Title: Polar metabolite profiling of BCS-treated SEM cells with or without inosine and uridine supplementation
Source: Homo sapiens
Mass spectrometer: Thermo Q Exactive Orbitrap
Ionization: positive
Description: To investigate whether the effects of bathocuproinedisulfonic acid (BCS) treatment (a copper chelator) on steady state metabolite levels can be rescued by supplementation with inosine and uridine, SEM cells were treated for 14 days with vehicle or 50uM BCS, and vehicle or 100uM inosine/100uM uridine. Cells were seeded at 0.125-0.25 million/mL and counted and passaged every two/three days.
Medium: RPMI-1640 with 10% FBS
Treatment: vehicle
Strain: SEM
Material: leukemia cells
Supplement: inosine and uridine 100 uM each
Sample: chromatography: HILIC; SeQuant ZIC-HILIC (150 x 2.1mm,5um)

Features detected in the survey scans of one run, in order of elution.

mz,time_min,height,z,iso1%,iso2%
212.105,10.85,5.3e4,-,-,-
477.085,10.87,2.7e5,-,-,-
328.087,10.87,2.3e5,-,-,-
427.100,10.87,1.9e5,-,-,-
450.066,10.87,1.1e5,-,-,-
359.058,10.87,8.2e4,-,-,-
447.074,10.87,7.4e4,-,-,-
407.081,10.87,6.0e4,-,-,-
161.165,10.87,5.9e4,-,-,-
236.057,10.87,4.6e4,-,-,-
364.098,10.89,3.9e5,-,-,-
303.032,10.89,2.3e5,1,20,-
444.079,10.89,1.4e5,-,-,-
740.010,10.89,1.1e5,-,-,-
761.990,10.89,8.6e4,-,-,-
337.000,10.89,6.3e4,-,-,-
360.053,10.89,5.8e4,-,-,-
130.086,10.89,5.1e4,-,-,-
152.071,10.89,5.0e4,-,-,-
790.620,10.89,4.7e4,-,-,-
338.071,10.91,2.2e5,-,-,-
432.055,10.91,1.3e5,-,-,-
211.019,10.91,1.0e5,-,-,-
351.053,10.91,5.9e4,-,-,-
193.008,10.91,5.1e4,-,-,-
507.097,10.93,1.0e5,-,-,-
529.080,10.93,7.7e4,-,-,-
280.100,10.93,5.2e4,-,-,-
389.070,10.93,4.8e4,-,-,-
278.087,10.95,7.9e5,-,-,-
232.081,10.95,5.6e5,-,-,-
321.092,10.95,5.5e5,-,-,-
257.076,10.95,5.5e5,-,-,-
319.077,10.95,4.6e5,-,-,-
296.097,10.95,4.0e5,-,-,-
167.082,10.95,3.5e5,-,-,-
303.082,10.95,2.8e5,-,-,-
239.066,10.95,2.7e5,-,-,-
260.076,10.95,2.0e5,-,-,-
203.066,10.95,2.0e5,-,-,-
171.076,10.95,2.0e5,-,-,-
195.076,10.95,1.9e5,-,-,-
174.998,10.95,1.4e5,-,-,-
214.071,10.95,1.2e5,-,-,-
255.008,10.95,7.9e4,-,-,-
485.012,10.95,6.5e4,-,-,-
186.124,10.95,6.2e4,-,-,-
277.103,10.97,5.3e5,-,-,-
275.087,10.97,4.4e5,-,-,-
155.081,10.97,1.0e5,-,-,-
392.062,10.97,9.1e4,-,-,-
269.038,10.97,7.9e4,-,-,-
196.060,10.97,6.7e4,-,-,-
458.307,10.97,5.7e4,-,-,-
188.128,10.97,5.7e4,-,-,-
233.026,10.99,1.8e5,-,-,-
400.088,10.99,1.1e5,-,-,-
345.042,10.99,9.6e4,-,-,-
307.077,11.01,4.4e5,1,13,-
190.035,11.01,4.0e5,-,-,-
388.048,11.01,1.1e5,-,-,-
708.487,11.01,6.5e4,-,-,-
198.017,11.01,6.3e4,-,-,-
199.015,11.01,5.4e4,-,-,-
438.096,11.01,5.3e4,-,-,-
229.973,11.01,4.3e4,-,-,-
366.066,11.03,8.1e5,1,14,-
270.002,11.03,1.4e5,-,-,-
229.045,11.03,1.4e5,-,-,-
82.014,11.03,1.2e5,-,-,-
115.964,11.03,1.0e5,-,-,-
230.971,11.03,8.9e4,-,-,-
166.065,11.03,7.9e4,-,-,-
147.029,11.03,6.9e4,-,-,-
130.086,11.03,5.1e4,-,-,-
170.092,11.05,5.9e5,1,8,-
613.158,11.05,3.6e5,1,28,-
156.991,11.05,3.0e5,-,-,-
619.165,11.05,2.7e5,1,29,-
228.975,11.05,2.2e5,-,-,-
158.986,11.05,1.0e5,-,-,-
157.989,11.05,8.8e4,-,-,-
495.095,11.05,5.6e4,-,-,-
271.997,11.05,5.5e4,-,-,-
810.599,11.05,4.9e4,-,-,-
245.065,11.05,4.9e4,-,-,-
349.075,11.05,4.8e4,-,-,-
195.025,11.07,5.2e5,-,-,-
225.072,11.07,3.8e5,-,-,-
236.051,11.07,1.6e5,-,-,-
125.038,11.07,1.1e5,-,-,-
590.089,11.07,9.6e4,-,-,-
197.023,11.07,8.1e4,-,-,-
139.988,11.07,5.5e4,-,-,-
254.211,11.07,4.4e4,-,-,-
175.144,11.09,1.2e5,-,-,-
310.086,11.09,9.1e4,-,-,-
124.041,11.09,8.9e4,-,-,-
294.115,11.09,5.1e4,-,-,-
337.329,11.09,4.6e4,-,-,-
383.217,11.09,4.4e4,-,-,-
243.050,11.11,5.3e4,-,-,-
264.047,11.13,7.7e4,-,-,-
158.081,11.13,5.6e4,-,-,-
248.076,11.15,1.6e5,-,-,-
263.049,11.15,6.9e4,-,-,-
467.996,11.15,6.0e4,-,-,-
117.113,11.15,5.6e4,-,-,-
156.138,11.15,4.7e4,-,-,-
411.113,11.19,1.1e5,-,-,-
455.021,11.19,8.1e4,-,-,-
410.073,11.21,7.0e5,-,-,-
263.087,11.21,5.9e5,1,10,-
203.150,11.21,4.4e5,-,-,-
433.039,11.21,3.1e5,1,16,-
340.027,11.21,2.7e5,-,-,-
245.077,11.21,2.5e5,-,-,-
231.061,11.21,1.1e5,-,-,-
415.028,11.21,7.8e4,-,-,-
118.065,11.21,5.3e4,-,-,-
358.367,11.21,5.1e4,-,-,-
391.086,11.21,5.0e4,-,-,-
458.113,11.21,4.9e4,-,-,-
271.053,11.21,4.5e4,-,-,-
165.018,11.21,4.4e4,-,-,-
249.071,11.23,2.3e5,-,-,-
409.077,11.23,1.9e5,-,-,-
432.042,11.23,7.7e4,-,-,-
212.105,11.23,4.3e4,-,-,-
427.087,11.25,3.9e5,-,-,-
333.021,11.25,7.7e4,-,-,-
752.513,11.25,6.1e4,-,-,-
203.062,11.25,4.3e4,-,-,-
312.092,11.27,3.4e5,1,13,-
277.055,11.27,1.9e5,-,-,-
411.076,11.27,9.7e4,-,-,-
164.920,11.27,6.4e4,-,-,-
286.055,11.27,5.5e4,-,-,-
219.050,11.27,4.8e4,-,-,-
271.226,11.27,4.8e4,-,-,-
183.029,11.28,1.7e5,-,-,-
134.118,11.28,5.2e4,-,-,-
258.110,11.30,3.8e5,-,-,-
249.108,11.30,3.5e5,-,-,-
185.092,11.30,3.1e5,-,-,-
231.097,11.30,2.8e5,-,-,-
247.093,11.30,2.8e5,-,-,-
275.087,11.30,1.1e5,-,-,-
266.087,11.30,4.9e4,-,-,-
486.109,11.32,8.8e4,-,-,-
366.085,11.32,6.3e4,-,-,-
310.310,11.32,4.8e4,-,-,-
364.098,11.34,4.8e5,-,-,-
274.055,11.34,9.1e4,-,-,-
409.098,11.34,5.7e4,-,-,-
386.081,11.34,4.8e4,-,-,-
176.055,11.34,4.6e4,-,-,-
288.195,11.34,4.5e4,-,-,-
502.243,11.34,4.4e4,-,-,-
282.279,11.34,4.3e4,-,-,-
337.329,11.34,4.3e4,-,-,-
444.031,11.36,2.4e5,-,-,-
289.980,11.36,1.3e5,-,-,-
287.039,11.36,6.0e4,-,-,-
254.084,11.36,5.4e4,-,-,-
200.128,11.36,5.1e4,-,-,-
212.105,11.36,4.9e4,-,-,-
746.605,11.36,4.7e4,-,-,-
585.122,11.36,4.3e4,-,-,-
317.049,11.38,5.3e5,-,-,-
524.956,11.38,1.2e5,-,-,-
525.971,11.38,9.5e4,-,-,-
698.970,11.38,9.3e4,-,-,-
716.982,11.38,7.3e4,-,-,-
566.924,11.38,5.1e4,-,-,-
174.113,11.38,4.6e4,-,-,-
542.116,11.38,4.6e4,-,-,-
215.016,11.40,7.5e5,-,-,-
528.927,11.40,1.8e5,1,35,-
97.029,11.40,1.4e5,-,-,-
97.027,11.40,1.2e5,-,-,-
569.953,11.40,1.2e5,-,-,-
352.087,11.40,7.7e4,-,-,-
522.932,11.40,7.5e4,-,-,-
322.295,11.40,5.2e4,-,-,-
407.081,11.40,5.0e4,-,-,-
212.087,11.40,5.0e4,-,-,-
328.109,11.40,5.0e4,-,-,-
299.039,11.40,4.5e4,-,-,-
370.331,11.40,4.4e4,-,-,-
256.227,11.40,4.3e4,-,-,-
256.030,11.42,2.3e5,-,-,-
356.082,11.42,1.7e5,-,-,-
990.915,11.42,1.4e5,1,35,-
564.997,11.42,9.8e4,-,-,-
370.097,11.42,6.4e4,-,-,-
568.094,11.42,5.1e4,-,-,-
523.972,11.44,6.1e5,1,20,-
389.032,11.44,6.0e5,1,13,-
297.056,11.44,2.4e5,1,17,-
405.007,11.44,1.5e5,-,-,-
621.938,11.44,1.1e5,-,-,-
331.007,11.44,9.4e4,-,-,-
184.140,11.44,5.8e4,-,-,-
455.102,11.44,5.6e4,-,-,-
98.984,11.44,5.2e4,-,-,-
561.968,11.44,5.1e4,-,-,-
291.975,11.44,5.1e4,-,-,-
247.088,11.44,4.6e4,-,-,-
307.077,11.46,8.8e5,1,10,-
549.970,11.46,2.5e5,1,17,-
357.042,11.46,2.1e5,-,-,-
528.941,11.46,1.4e5,-,-,-
269.029,11.46,1.1e5,-,-,-
318.053,11.46,8.9e4,-,-,-
335.060,11.46,8.4e4,-,-,-
118.090,11.46,7.5e4,-,-,-
705.795,11.46,6.4e4,-,-,-
230.990,11.46,6.1e4,-,-,-
216.019,11.46,6.1e4,-,-,-
269.211,11.46,5.4e4,-,-,-
236.998,11.46,5.2e4,-,-,-
349.039,11.46,5.2e4,-,-,-
199.169,11.46,4.9e4,-,-,-
340.348,11.46,4.9e4,-,-,-
280.066,11.46,4.9e4,-,-,-
328.087,11.46,4.7e4,-,-,-
256.263,11.46,4.7e4,-,-,-
430.000,11.46,4.5e4,-,-,-
617.697,11.48,6.0e4,-,-,-
422.035,11.48,5.7e4,-,-,-
447.346,11.48,4.3e4,-,-,-
417.969,11.50,8.3e4,-,-,-
264.071,11.50,7.9e4,-,-,-
368.315,11.50,5.0e4,-,-,-
626.895,11.50,5.0e4,-,-,-
86.096,11.50,4.6e4,-,-,-
375.053,11.50,4.3e4,-,-,-
506.960,11.52,2.9e5,-,-,-
665.464,11.52,4.5e4,-,-,-
439.938,11.54,5.2e4,-,-,-
175.090,11.54,4.4e4,-,-,-
161.165,11.56,4.8e4,-,-,-
163.148,11.56,4.6e4,-,-,-
363.067,11.58,1.2e5,-,-,-
606.084,11.58,1.1e5,-,-,-
322.992,11.60,6.4e4,-,-,-
435.219,11.64,5.6e4,-,-,-
206.066,11.64,4.6e4,-,-,-
100.076,11.66,4.7e4,-,-,-
181.090,11.66,4.4e4,-,-,-
432.280,11.66,4.3e4,-,-,-
191.143,11.66,4.3e4,-,-,-
341.003,11.68,5.6e4,-,-,-
212.105,11.68,4.5e4,-,-,-
74.096,11.70,6.0e5,-,-,-
617.696,11.70,9.7e4,-,-,-
368.082,11.70,6.5e4,-,-,-
160.060,11.70,5.9e4,-,-,-
247.045,11.70,5.8e4,-,-,-
241.154,11.70,4.9e4,-,-,-
614.483,11.70,4.3e4,-,-,-
167.107,11.70,4.3e4,-,-,-
369.249,11.72,9.0e4,-,-,-
184.067,11.72,7.0e4,-,-,-
257.077,11.72,4.7e4,-,-,-
267.195,11.72,4.5e4,-,-,-
440.103,11.72,4.5e4,-,-,-
383.021,11.74,5.7e5,1,15,-
112.050,11.74,7.1e4,-,-,-
518.257,11.74,6.1e4,-,-,-
488.124,11.74,6.0e4,-,-,-
378.066,11.76,5.7e5,1,16,-
617.947,11.76,2.7e5,-,-,-
320.061,11.76,2.0e5,-,-,-
292.988,11.76,8.2e4,-,-,-
342.043,11.76,6.7e4,-,-,-
603.928,11.76,5.8e4,-,-,-
560.126,11.76,4.4e4,-,-,-
163.079,11.76,4.4e4,-,-,-
810.598,11.76,4.3e4,-,-,-
266.050,11.78,8.0e5,1,12,-
249.024,11.78,5.9e5,1,8,-
271.006,11.78,3.9e5,-,-,-
617.822,11.78,2.2e5,2,59,-
484.995,11.78,1.8e5,-,-,-
286.980,11.78,1.6e5,-,-,-
147.080,11.78,5.3e4,-,-,-
256.263,11.78,4.4e4,-,-,-
400.089,11.80,8.0e5,1,13,-
505.960,11.80,7.9e5,-,-,-
398.995,11.80,1.2e5,-,-,-
396.394,11.80,7.9e4,-,-,-
100.039,11.80,5.5e4,-,-,-
493.080,11.80,4.6e4,-,-,-
516.120,11.80,4.2e4,-,-,-
382.078,11.82,2.5e5,-,-,-
399.092,11.82,2.0e5,-,-,-
405.044,11.82,1.8e5,-,-,-
546.988,11.82,1.7e5,-,-,-
527.941,11.82,1.0e5,-,-,-
427.026,11.82,7.9e4,-,-,-
404.048,11.82,6.2e4,-,-,-
185.129,11.82,5.5e4,-,-,-
381.082,11.82,5.3e4,-,-,-
240.142,11.82,5.1e4,-,-,-
705.938,11.84,1.7e5,-,-,-
485.996,11.84,6.1e4,-,-,-
233.027,11.84,5.5e4,-,-,-
706.082,11.86,2.2e5,-,-,-
507.962,11.86,1.2e5,-,-,-
215.081,11.86,9.1e4,-,-,-
522.988,11.86,7.4e4,-,-,-
409.059,11.86,6.5e4,-,-,-
455.021,11.86,5.5e4,-,-,-
418.961,11.86,4.7e4,-,-,-
251.047,11.86,4.4e4,-,-,-
254.084,11.88,4.7e4,-,-,-
543.959,11.88,4.5e4,-,-,-
370.097,11.88,4.2e4,-,-,-
206.055,11.90,2.4e5,-,-,-
988.113,11.90,5.3e4,-,-,-
502.244,11.90,5.2e4,-,-,-
154.086,11.90,5.1e4,-,-,-
181.991,11.90,5.0e4,-,-,-
304.023,11.92,1.5e5,1,21,-
706.368,11.92,1.5e5,-,-,-
614.482,11.92,4.3e4,-,-,-
176.139,11.94,2.8e5,-,-,-
823.596,11.94,1.2e5,-,-,-
302.243,11.94,1.2e5,-,-,-
423.017,11.94,9.6e4,-,-,-
218.988,11.94,7.1e4,-,-,-
988.314,11.94,6.2e4,-,-,-
259.939,11.94,5.3e4,-,-,-
404.025,11.94,5.0e4,-,-,-
407.043,11.96,7.1e5,1,14,-
424.101,11.96,3.3e5,1,15,-
345.050,11.96,1.3e5,-,-,-
284.991,11.96,1.1e5,-,-,-
706.655,11.96,9.6e4,-,-,-
443.304,11.96,6.0e4,-,-,-
481.101,11.96,4.6e4,-,-,-
367.050,11.98,9.8e4,-,-,-
485.053,11.98,9.6e4,-,-,-
987.914,11.98,5.3e4,-,-,-
706.225,12.00,1.7e5,-,-,-
343.027,12.00,7.7e4,-,-,-
483.974,12.00,5.2e4,-,-,-
203.062,12.00,4.7e4,-,-,-
429.025,12.00,4.4e4,-,-,-
243.965,12.02,4.5e5,1,10,-
189.160,12.02,2.5e5,-,-,-
480.098,12.02,1.9e5,-,-,-
706.511,12.02,1.0e5,-,-,-
823.428,12.02,8.9e4,3,139,-
435.076,12.02,7.9e4,-,-,-
705.795,12.02,7.4e4,-,-,-
448.232,12.02,4.8e4,-,-,-
321.045,12.04,1.4e5,-,-,-
286.248,12.04,9.8e4,-,-,-
463.071,12.04,8.9e4,-,-,-
327.032,12.04,5.0e4,-,-,-
383.217,12.04,4.6e4,-,-,-
425.287,12.04,4.3e4,-,-,-
464.941,12.06,7.4e4,-,-,-
262.887,12.06,7.2e4,-,-,-
385.061,12.07,5.0e4,-,-,-
256.227,12.07,4.4e4,-,-,-
184.082,12.09,5.5e4,-,-,-
237.170,12.09,4.3e4,-,-,-
503.064,12.11,1.1e5,-,-,-
230.027,12.11,8.9e4,-,-,-
828.089,12.11,7.7e4,-,-,-
353.324,12.11,4.6e4,-,-,-
618.073,12.13,2.8e5,-,-,-
334.076,12.13,8.2e4,-,-,-
286.055,12.13,6.7e4,-,-,-
263.054,12.13,4.3e4,-,-,-
158.118,12.15,4.2e4,-,-,-
618.198,12.17,2.0e5,-,-,-
409.058,12.17,9.5e4,-,-,-
445.098,12.17,8.5e4,-,-,-
498.109,12.17,6.4e4,-,-,-
387.076,12.17,6.3e4,-,-,-
280.100,12.17,4.9e4,-,-,-
473.032,12.21,8.6e4,-,-,-
453.087,12.21,7.5e4,-,-,-
365.105,12.21,5.5e4,-,-,-
183.102,12.21,4.9e4,-,-,-
446.094,12.23,3.1e5,1,15,-
618.448,12.23,9.0e4,-,-,-
475.069,12.23,8.8e4,-,-,-
449.337,12.23,7.1e4,-,-,-
377.011,12.23,5.4e4,-,-,-
339.055,12.25,2.4e5,-,-,-
451.050,12.25,1.1e5,-,-,-
536.006,12.25,5.0e4,-,-,-
411.056,12.25,4.7e4,-,-,-
386.092,12.27,5.7e4,-,-,-
